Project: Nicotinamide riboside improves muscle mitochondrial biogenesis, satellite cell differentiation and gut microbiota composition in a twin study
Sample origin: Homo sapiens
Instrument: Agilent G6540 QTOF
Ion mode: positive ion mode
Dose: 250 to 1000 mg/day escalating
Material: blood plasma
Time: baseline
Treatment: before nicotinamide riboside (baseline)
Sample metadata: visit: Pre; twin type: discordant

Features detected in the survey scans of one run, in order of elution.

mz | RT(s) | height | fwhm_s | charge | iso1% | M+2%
251.182 | 697 | 6.7e2 | 3 | - | - | -
211.141 | 697 | 6.1e2 | 6 | - | - | -
153.103 | 697 | 5.7e2 | 5 | - | - | -
547.399 | 697 | 5.5e2 | 28 | - | - | -
280.238 | 697 | 5.1e2 | 10 | - | - | -
437.371 | 697 | 4.3e2 | 11 | - | - | -
252.122 | 697 | 4.1e2 | 4 | - | - | -
172.133 | 697 | 3.8e2 | 14 | - | - | -
197.126 | 697 | 3.7e2 | 8 | - | - | -
659.512 | 697 | 5.6e2 | 13 | - | - | -
356.077 | 697 | 3.9e2 | 7 | - | - | -
394.165 | 698 | 8.3e2 | 12 | - | - | -
312.156 | 698 | 4.5e2 | 8 | - | - | -
300.290 | 698 | 4.1e2 | 5 | - | - | -
141.103 | 698 | 3.9e2 | 10 | - | - | -
378.324 | 698 | 1.0e3 | 18 | - | - | -
351.330 | 698 | 8.6e2 | 38 | - | - | -
484.398 | 698 | 6.4e2 | 4 | - | - | -
297.241 | 698 | 5.8e2 | 7 | - | - | -
85.076 | 698 | 3.9e2 | 5 | - | - | -
372.275 | 699 | 1.0e3 | 8 | - | - | -
311.185 | 699 | 4.7e2 | 11 | - | - | -
272.225 | 699 | 4.6e2 | 5 | - | - | -
172.097 | 699 | 4.3e2 | 18 | - | - | -
354.337 | 700 | 7.1e2 | 51 | - | - | -
176.143 | 700 | 6.1e2 | 18 | - | - | -
200.164 | 700 | 5.8e2 | 4 | - | - | -
392.288 | 700 | 4.9e2 | 13 | - | - | -
498.399 | 700 | 4.7e2 | 27 | - | - | -
152.117 | 700 | 7.5e2 | 4 | - | - | -
234.098 | 700 | 6.0e2 | 5 | - | - | -
256.224 | 700 | 5.2e2 | 4 | - | - | -
107.070 | 700 | 5.1e2 | 11 | - | - | -
344.227 | 700 | 5.0e2 | 15 | - | - | -
235.132 | 700 | 4.1e2 | 13 | - | - | -
209.200 | 700 | 3.9e2 | 8 | - | - | -
244.263 | 700 | 3.8e2 | 13 | - | - | -
237.232 | 701 | 8.2e2 | 25 | - | - | -
410.355 | 701 | 4.5e2 | 7 | - | - | -
167.153 | 701 | 4.5e2 | 31 | - | - | -
703.536 | 701 | 4.0e2 | 18 | - | - | -
146.062 | 702 | 5.6e2 | 4 | - | - | -
166.122 | 702 | 4.9e2 | 4 | - | - | -
572.459 | 702 | 4.6e2 | 15 | - | - | -
198.185 | 702 | 3.9e2 | 9 | - | - | -
210.157 | 702 | 5.6e2 | 15 | - | - | -
369.348 | 702 | 5.0e2 | 15 | - | - | -
272.186 | 702 | 3.9e2 | 6 | - | - | -
267.229 | 703 | 5.4e2 | 9 | - | - | -
396.357 | 703 | 4.8e2 | 10 | - | - | -
133.077 | 703 | 4.7e2 | 4 | - | - | -
659.519 | 703 | 4.1e2 | 4 | - | - | -
92.933 | 703 | 5.6e2 | 21 | - | - | -
227.171 | 704 | 1.7e3 | 12 | - | - | -
234.221 | 704 | 9.8e2 | 12 | - | - | -
365.344 | 704 | 8.4e2 | 19 | - | - | -
283.174 | 704 | 5.5e2 | 9 | - | - | -
454.375 | 704 | 4.8e2 | 13 | - | - | -
242.149 | 704 | 4.4e2 | 6 | - | - | -
228.132 | 704 | 4.0e2 | 11 | - | - | -
298.046 | 704 | 3.8e2 | 8 | - | - | -
312.159 | 705 | 5.2e2 | 6 | - | - | -
394.315 | 705 | 4.5e2 | 9 | - | - | -
349.293 | 705 | 4.4e2 | 6 | - | - | -
152.100 | 705 | 4.2e2 | 4 | - | - | -
601.472 | 705 | 7.2e2 | 9 | - | - | -
211.171 | 705 | 5.5e2 | 20 | - | - | -
528.432 | 705 | 4.7e2 | 4 | - | - | -
214.251 | 705 | 3.9e2 | 7 | - | - | -
347.316 | 706 | 9.5e2 | 4 | - | - | -
213.139 | 706 | 6.9e2 | 8 | - | - | -
111.055 | 706 | 6.8e2 | 4 | - | - | -
258.206 | 706 | 6.0e2 | 4 | - | - | -
144.137 | 706 | 4.8e2 | 8 | - | - | -
110.060 | 706 | 3.9e2 | 7 | - | - | -
209.163 | 706 | 7.5e2 | 31 | - | - | -
364.307 | 706 | 6.7e2 | 11 | - | - | -
208.170 | 706 | 5.0e2 | 6 | - | - | -
256.229 | 706 | 4.2e2 | 6 | - | - | -
240.198 | 706 | 3.8e2 | 4 | - | - | -
217.128 | 706 | 3.8e2 | 4 | - | - | -
394.163 | 707 | 6.4e2 | 5 | - | - | -
453.395 | 708 | 1.0e3 | 6 | - | - | -
440.380 | 708 | 6.8e2 | 25 | - | - | -
498.401 | 708 | 5.8e2 | 21 | - | - | -
208.134 | 708 | 5.0e2 | 20 | - | - | -
170.153 | 708 | 4.0e2 | 12 | - | - | -
238.190 | 708 | 3.9e2 | 5 | - | - | -
452.356 | 708 | 3.8e2 | 10 | - | - | -
172.134 | 708 | 5.0e2 | 5 | - | - | -
542.423 | 708 | 4.8e2 | 5 | - | - | -
453.398 | 709 | 1.1e3 | 68 | - | - | -
256.264 | 709 | 7.6e2 | 8 | - | - | -
138.102 | 709 | 6.4e2 | 20 | - | - | -
453.345 | 709 | 4.6e2 | 11 | - | - | -
252.207 | 709 | 4.0e2 | 7 | - | - | -
321.315 | 709 | 3.7e2 | 13 | - | - | -
147.055 | 709 | 5.6e2 | 10 | - | - | -
508.544 | 709 | 4.8e2 | 29 | - | - | -
165.111 | 709 | 4.6e2 | 6 | - | - | -
